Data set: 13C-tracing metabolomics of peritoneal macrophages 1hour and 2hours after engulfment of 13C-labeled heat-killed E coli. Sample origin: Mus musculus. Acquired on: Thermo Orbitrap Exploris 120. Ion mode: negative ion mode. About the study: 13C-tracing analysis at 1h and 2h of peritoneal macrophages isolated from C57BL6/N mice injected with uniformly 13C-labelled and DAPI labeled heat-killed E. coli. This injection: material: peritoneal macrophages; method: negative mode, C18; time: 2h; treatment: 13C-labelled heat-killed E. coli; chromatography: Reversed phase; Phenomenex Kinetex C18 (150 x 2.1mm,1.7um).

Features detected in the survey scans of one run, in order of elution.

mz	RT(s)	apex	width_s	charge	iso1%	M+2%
158.893	55	7.1e4	4	-	-	-
172.994	56	7.9e4	3	-	-	-
174.970	57	8.3e4	36	-	-	-
101.024	57	1.4e5	29	-	-	-
162.893	57	2.0e5	5	-	-	-
78.919	58	3.6e5	2	-	-	-
187.010	58	1.0e5	2	-	-	-
172.994	58	7.8e4	2	-	-	-
164.072	58	7.1e4	1	-	-	-
141.017	59	3.1e5	6	-	-	-
116.972	59	9.3e4	3	-	-	-
160.954	59	5.9e4	53	-	-	-
143.916	59	2.0e5	14	-	-	-
158.893	59	7.3e4	4	-	-	-
103.040	60	2.8e5	12	-	-	-
68.014	60	1.5e5	5	-	-	-
159.894	60	1.2e5	4	-	-	-
126.965	61	4.1e5	8	-	-	-
78.919	61	3.4e5	5	-	-	-
120.032	61	2.7e5	9	-	-	-
96.970	61	1.6e5	2	-	-	-
204.944	61	7.6e4	24	-	-	-
134.895	62	2.7e5	7	-	-	-
109.041	62	5.8e4	14	-	-	-
141.017	62	3.0e5	12	-	-	-
159.894	62	1.2e5	1	-	-	-
187.010	63	1.1e5	4	-	-	-
160.893	63	1.3e5	5	-	-	-
172.994	63	9.1e4	8	-	-	-
89.024	63	9.5e4	2	-	-	-
116.972	63	8.8e4	5	-	-	-
158.893	63	7.2e4	1	-	-	-
127.001	64	3.8e5	7	-	-	-
143.916	64	2.1e5	4	-	-	-
159.894	64	1.3e5	6	-	-	-
240.871	64	1.3e5	54	-	-	-
80.002	64	7.8e4	21	-	-	-
162.893	64	1.9e5	4	-	-	-
160.893	64	1.4e5	1	-	-	-
120.032	64	2.6e5	4	-	-	-
83.025	65	2.8e5	38	-	-	-
187.010	65	1.2e5	2	-	-	-
89.024	65	9.2e4	1	-	-	-
116.972	66	8.7e4	2	-	-	-
68.014	66	1.5e5	4	1	4	-
158.893	66	7.5e4	3	-	-	-
143.916	67	1.9e5	1	-	-	-
96.970	67	1.4e5	2	-	-	-
84.991	67	8.0e4	5	-	-	-
162.893	67	2.0e5	4	-	-	-
78.919	67	3.4e5	4	-	-	-
161.894	67	7.7e4	5	-	-	-
115.040	67	7.2e4	10	-	-	-
68.014	68	1.2e5	3	-	-	-
98.025	68	8.6e4	11	-	-	-
103.040	68	2.4e5	17	-	-	-
164.072	68	2.1e5	14	1	11	-
160.038	68	7.8e4	13	-	-	-
126.965	68	4.1e5	11	-	-	-
143.916	68	2.0e5	3	-	-	-
93.021	68	1.1e5	25	-	-	-
172.994	68	8.5e4	2	1	7	-
161.894	68	8.0e4	5	-	-	-
80.917	69	3.7e5	20	-	-	-
187.010	69	1.1e5	9	-	-	-
159.894	70	1.2e5	4	-	-	-
89.024	70	1.0e5	4	-	-	-
116.972	70	9.4e4	6	-	-	-
93.021	70	1.1e5	2	-	-	-
120.032	70	2.7e5	5	-	-	-
127.001	71	3.7e5	7	-	-	-
162.893	71	1.9e5	2	-	-	-
68.014	71	1.2e5	1	-	-	-
89.024	71	9.5e4	1	-	-	-
78.919	71	3.4e5	2	-	-	-
158.893	71	7.9e4	5	-	-	-
75.009	71	1.2e5	4	-	-	-
143.916	72	2.0e5	4	-	-	-
134.895	72	1.4e5	2	-	-	-
160.893	73	1.4e5	3	-	-	-
162.893	73	1.9e5	1	-	-	-
159.894	73	1.3e5	4	-	-	-
158.893	73	8.1e4	3	-	-	-
136.892	73	7.7e4	25	-	-	-
160.893	74	1.4e5	2	-	-	-
84.991	74	8.5e4	23	-	-	-
132.923	74	5.6e4	44	-	-	-
68.014	74	1.2e5	2	-	-	-
120.032	74	2.5e5	2	-	-	-
78.919	75	3.4e5	2	-	-	-
239.871	75	4.8e4	53	-	-	-
141.017	75	2.6e5	2	-	-	-
238.870	75	8.6e4	53	-	-	-
160.893	75	1.3e5	2	-	-	-
126.965	76	4.0e5	1	-	-	-
162.893	76	2.1e5	6	-	-	-
68.014	76	1.3e5	5	-	-	-
75.009	76	1.3e5	4	-	-	-
143.916	77	1.8e5	2	-	-	-
159.894	77	1.2e5	1	-	-	-
126.965	77	4.1e5	2	-	-	-
78.919	77	3.5e5	2	-	-	-
120.032	77	2.6e5	2	-	-	-
80.917	77	3.6e5	4	-	-	-
134.895	78	1.7e5	1	-	-	-
159.894	78	1.2e5	2	-	-	-
172.994	78	7.7e4	4	-	-	-
187.010	78	1.1e5	3	-	-	-
75.009	78	1.1e5	1	-	-	-
127.001	78	3.5e5	4	-	-	-
141.017	78	2.8e5	2	-	-	-
116.972	78	8.8e4	1	-	-	-
98.025	78	7.9e4	5	-	-	-
158.893	78	7.6e4	4	-	-	-
160.893	79	1.4e5	6	-	-	-
80.002	79	7.0e4	3	-	-	-
187.010	80	1.0e5	3	-	-	-
116.972	80	9.0e4	2	-	-	-
234.872	80	7.0e4	54	-	-	-
120.032	80	2.6e5	2	-	-	-
134.895	80	1.9e5	3	-	-	-
141.017	80	2.8e5	5	-	-	-
237.871	81	7.7e4	53	-	-	-
112.986	81	5.0e5	2	-	-	-
78.919	81	3.5e5	2	-	-	-
75.009	81	1.1e5	2	-	-	-
109.041	81	6.3e4	9	-	-	-
143.916	81	1.8e5	2	-	-	-
158.893	81	7.2e4	4	-	-	-
242.873	82	5.1e4	53	-	-	-
162.893	82	1.9e5	4	-	-	-
134.895	82	1.7e5	1	-	-	-
80.917	82	3.5e5	7	-	-	-
66.010	82	9.4e4	12	-	-	-
134.895	83	2.2e5	1	-	-	-
187.010	83	1.1e5	3	-	-	-
161.894	83	8.0e4	15	-	-	-
143.916	83	2.1e5	2	-	-	-
172.994	83	7.9e4	3	-	-	-
112.986	83	5.2e5	5	-	-	-
89.024	83	9.7e4	6	-	-	-
116.972	84	9.6e4	3	-	-	-
174.970	84	7.5e4	9	-	-	-
120.032	84	2.7e5	6	-	-	-
159.894	85	1.2e5	3	-	-	-
75.009	85	1.1e5	7	-	-	-
126.965	85	4.0e5	8	-	-	-
141.017	85	2.8e5	2	-	-	-
78.919	85	3.5e5	5	-	-	-
103.040	85	2.2e5	1	-	-	-
160.893	85	1.3e5	4	-	-	-
187.010	85	9.6e4	1	-	-	-
66.010	85	9.2e4	2	-	-	-
143.916	86	2.1e5	1	-	-	-
174.970	86	7.8e4	3	-	-	-
98.025	86	7.4e4	6	-	-	-
109.041	86	5.1e4	3	-	-	-
172.994	87	7.4e4	2	-	-	-
132.923	87	4.9e4	13	-	-	-
112.986	87	5.2e5	4	-	-	-
187.010	87	9.9e4	2	-	-	-
141.017	87	2.6e5	2	-	-	-
103.040	87	2.2e5	2	-	-	-
134.895	87	2.0e5	3	-	-	-
158.893	87	7.1e4	16	-	-	-
116.972	88	9.3e4	4	-	-	-
96.960	88	7.4e4	37	-	-	-
162.893	88	1.8e5	2	-	-	-
89.024	88	9.2e4	1	-	-	-
159.894	88	1.2e5	5	-	-	-
187.010	88	8.9e4	1	-	-	-
126.965	89	4.0e5	2	-	-	-
103.040	89	2.3e5	2	-	-	-
160.038	89	7.8e4	9	1	10	-
78.919	89	3.4e5	2	-	-	-
120.032	89	2.6e5	1	-	-	-
127.001	89	3.6e5	11	-	-	-
160.893	89	1.2e5	3	-	-	-
98.025	90	6.4e4	4	-	-	-
162.893	90	1.8e5	2	-	-	-
134.895	90	1.7e5	2	-	-	-
121.030	90	5.4e4	9	-	-	-
126.965	91	4.0e5	4	-	-	-
162.893	91	1.7e5	6	-	-	-
120.032	91	2.6e5	1	-	-	-
143.916	91	2.2e5	1	-	-	-
141.017	91	2.9e5	4	-	-	-
187.010	91	1.0e5	3	-	-	-
116.972	92	9.7e4	2	-	-	-
127.001	92	3.7e5	3	-	-	-
120.032	92	2.8e5	1	-	-	-
89.024	92	9.2e4	1	-	-	-
78.919	93	3.4e5	4	-	-	-
84.991	93	7.9e4	10	-	-	-
98.025	93	7.3e4	3	-	-	-
187.010	94	9.5e4	2	-	-	-
134.895	94	1.8e5	3	-	-	-
160.893	95	1.2e5	1	-	-	-
187.010	95	9.4e4	2	-	-	-
121.030	95	5.6e4	4	-	-	-
